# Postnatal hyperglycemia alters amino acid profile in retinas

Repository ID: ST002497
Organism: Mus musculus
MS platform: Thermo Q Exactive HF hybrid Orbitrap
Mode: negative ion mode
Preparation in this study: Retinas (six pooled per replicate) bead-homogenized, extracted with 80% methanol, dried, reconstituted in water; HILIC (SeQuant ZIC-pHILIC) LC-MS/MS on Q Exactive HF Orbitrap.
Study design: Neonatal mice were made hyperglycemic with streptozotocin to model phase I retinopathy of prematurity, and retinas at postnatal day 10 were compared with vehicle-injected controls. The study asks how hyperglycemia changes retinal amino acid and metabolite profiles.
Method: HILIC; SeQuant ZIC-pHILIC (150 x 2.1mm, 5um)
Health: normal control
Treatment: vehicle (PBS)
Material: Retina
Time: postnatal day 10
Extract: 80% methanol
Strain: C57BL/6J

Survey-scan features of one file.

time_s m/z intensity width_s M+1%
529 109.0395 2.0e5 13 4
538 116.0704 3.7e6 15 5
539 122.0843 6.1e5 15 -
542 179.0551 2.3e6 15 6
542 565.1761 7.0e5 16 20
542 283.0815 2.3e5 18 6
543 282.0838 1.5e7 19 11
544 304.0659 3.1e5 26 -
549 149.0444 2.6e5 14 5
554 114.0548 5.1e6 16 5
556 254.0149 5.7e5 44 6
556 120.0686 4.7e5 15 -
557 189.0395 1.7e5 14 7
558 226.9957 1.7e5 79 -
565 383.1221 1.0e6 13 17
565 202.0477 6.2e5 19 8
565 372.0932 5.6e5 15 15
565 354.0827 3.1e5 16 15
565 354.0316 2.8e5 13 6
565 168.0768 1.9e5 13 7
565 151.0601 1.8e5 16 5
567 180.0656 1.0e7 16 9
567 287.0517 1.5e6 13 9
567 190.0929 1.3e6 16 -
567 111.0188 2.5e5 15 4
567 393.1496 2.3e5 12 8
573 135.0286 1.2e7 17 4
574 327.0566 1.8e6 13 9
574 341.1715 1.9e5 11 16
577 309.0460 2.1e5 15 11
578 105.9347 2.9e5 46 -
580 167.0200 2.5e5 15 5
584 222.0976 2.9e6 15 8
584 101.0232 1.1e6 15 3
584 73.0283 1.7e5 17 -
585 158.0448 3.5e5 12 5
585 347.0253 2.5e5 13 14
585 133.0131 2.2e5 24 3
586 220.1184 2.0e5 15 11
588 245.0427 1.8e6 12 6
588 149.0444 1.7e5 12 4
592 179.0552 3.0e5 15 6
593 307.0668 2.4e5 12 12
594 383.1141 3.8e5 15 13
597 320.0918 2.2e5 12 10
600 215.0321 2.0e5 17 7
605 178.8144 1.6e5 17 -
607 102.0548 2.6e5 14 3
607 136.8620 1.8e5 12 -
608 165.0394 9.1e5 17 4
608 78.9177 4.8e5 18 -
609 270.9455 2.1e6 17 5
609 80.9156 5.9e5 17 -
609 208.9338 2.9e5 25 -
611 145.0131 3.3e5 19 -
611 290.0878 2.8e5 11 12
612 96.9685 8.5e6 16 1
612 208.9850 1.1e6 20 6
612 227.9991 1.0e6 22 -
612 226.0118 7.5e5 22 -
612 170.8322 5.6e5 25 4
612 189.0032 3.3e5 14 7
612 94.9239 3.1e5 14 -
612 326.0645 2.6e5 10 12
612 197.8071 2.0e5 21 -
614 226.9957 1.7e7 22 0
614 132.8666 9.1e5 27 -
614 99.0075 5.7e5 70 -
614 92.9268 5.1e5 14 -
614 168.8352 3.5e5 23 -
614 228.0086 2.3e5 22 -
614 117.0181 1.6e5 14 5
615 134.8639 4.2e5 27 -
615 193.0125 3.7e5 13 3
615 134.8935 3.5e5 16 -
616 157.0356 2.1e6 17 3
618 217.0478 6.4e5 14 5
619 308.0984 5.8e5 15 12
619 146.0447 3.7e5 14 5
620 115.0025 2.0e5 22 5
623 275.0536 2.2e5 15 9
625 181.0708 9.2e5 15 6
625 125.8991 2.3e5 46 -
627 123.9009 6.6e5 49 -
630 172.9570 1.9e5 17 -
630 106.0399 1.6e5 7 -
633 195.0501 3.5e6 14 5
633 111.0075 5.5e5 69 -
633 112.9867 3.2e5 52 -
633 387.0779 2.6e5 14 13
635 347.0253 3.7e5 19 12
635 71.0126 3.0e5 35 2
636 365.0358 2.7e5 19 12
636 189.0872 2.2e5 13 8
639 165.0393 2.3e6 15 4
639 383.0464 3.7e5 21 14
639 357.0672 2.8e5 13 11
639 382.5501 2.4e5 13 6
640 254.0149 9.3e5 19 5
642 181.0279 5.9e5 18 4
642 209.0295 3.1e5 30 -
642 401.0570 1.8e5 18 13
643 346.0554 2.5e6 18 10
643 147.0287 6.6e5 37 5
647 190.0348 4.0e5 49 6
648 310.0777 2.2e6 14 10
648 106.0398 5.2e5 11 -
648 107.0351 1.6e5 12 -
650 292.0671 9.2e5 12 11
650 173.0081 7.9e5 31 6
650 142.9974 6.5e5 17 -
650 123.0602 5.1e5 14 -
650 309.0936 1.9e5 14 -
650 315.0881 1.7e5 14 -
651 118.0497 5.7e6 14 4
651 130.0500 1.7e6 10 4
651 294.0287 7.8e5 15 9
651 88.0539 3.0e5 7 -
651 105.9347 2.7e5 41 -
653 171.0054 3.1e5 15 3
653 346.0889 3.1e5 12 13
653 88.0239 2.6e5 7 -
654 318.0955 8.0e5 15 10
654 328.0784 3.9e5 12 12
654 304.0783 1.6e5 20 13
655 154.0611 4.4e6 19 6
655 152.0430 5.1e5 20 5
655 387.1650 3.2e5 12 14
657 165.0182 7.2e6 14 8
657 121.0283 1.1e6 14 6
657 283.1133 4.4e5 17 9
657 196.0276 2.5e5 18 6
657 662.1025 1.7e5 19 32
659 88.0391 4.7e7 16 0
659 130.0609 3.9e7 16 4
659 261.1312 3.8e6 11 7
659 89.0425 1.6e6 16 1
659 392.2010 1.1e6 11 13
659 112.0504 9.6e5 16 4
659 163.0724 6.0e5 19 -
659 114.9351 2.8e5 54 -
659 523.2706 1.8e5 10 18
660 131.0580 3.4e5 15 5
661 175.0648 6.9e5 10 -
661 174.9814 6.1e5 9 -
663 88.0541 5.6e5 13 3
663 130.0333 1.8e5 13 -
664 88.0246 3.2e5 14 8
664 341.0511 2.5e5 13 20
665 174.0161 1.2e6 25 -
665 367.0515 6.6e5 17 16
667 197.0059 1.6e5 11 -
668 175.0236 1.4e8 16 7
668 115.0025 1.3e6 14 6
668 365.0358 2.3e5 14 24
670 351.0565 1.4e7 13 13
670 87.0076 2.0e6 14 3
670 385.0623 3.0e5 13 15
671 174.9815 1.1e6 9 7
672 300.0391 6.2e6 16 8
674 337.0775 3.2e5 14 15
676 161.0445 1.5e6 16 5
676 425.0540 1.6e5 12 18
677 359.0425 4.3e6 14 12
677 358.0462 9.9e5 14 -
677 188.0555 7.3e5 15 9
677 106.0399 7.0e5 9 -
677 107.0351 2.8e5 15 -
677 250.0203 2.6e5 8 -
679 124.0557 1.8e5 18 -
681 124.0060 2.5e8 17 0
681 249.0215 3.8e7 17 4
681 125.0094 5.3e6 20 -
681 499.0514 4.8e6 14 9
681 167.9962 2.6e6 17 -
681 149.9855 2.3e6 15 3
681 125.0055 1.6e6 18 -
681 624.0665 1.4e6 10 11
681 374.0365 9.3e5 14 9
681 108.0113 8.6e5 17 -
681 271.0037 7.1e5 21 -
681 749.0818 6.4e5 12 18
681 543.0415 5.3e5 12 10
681 418.0263 2.9e5 14 -
681 874.0965 2.8e5 12 32
681 668.0566 2.1e5 12 -
683 306.0762 7.0e6 19 10
683 431.0909 2.4e6 15 12
683 79.9562 2.4e6 18 -
683 123.9805 2.2e6 9 2
683 93.9718 8.6e5 17 -
683 152.5335 4.5e5 18 16
683 145.0919 2.7e5 16 -
683 249.0917 2.5e5 12 -
683 556.1055 1.8e5 15 22
685 124.0310 2.5e6 19 -
685 125.0033 7.0e5 19 -
685 250.0210 3.4e5 12 -
685 83.4938 2.8e5 15 -
686 123.9815 2.1e6 12 2
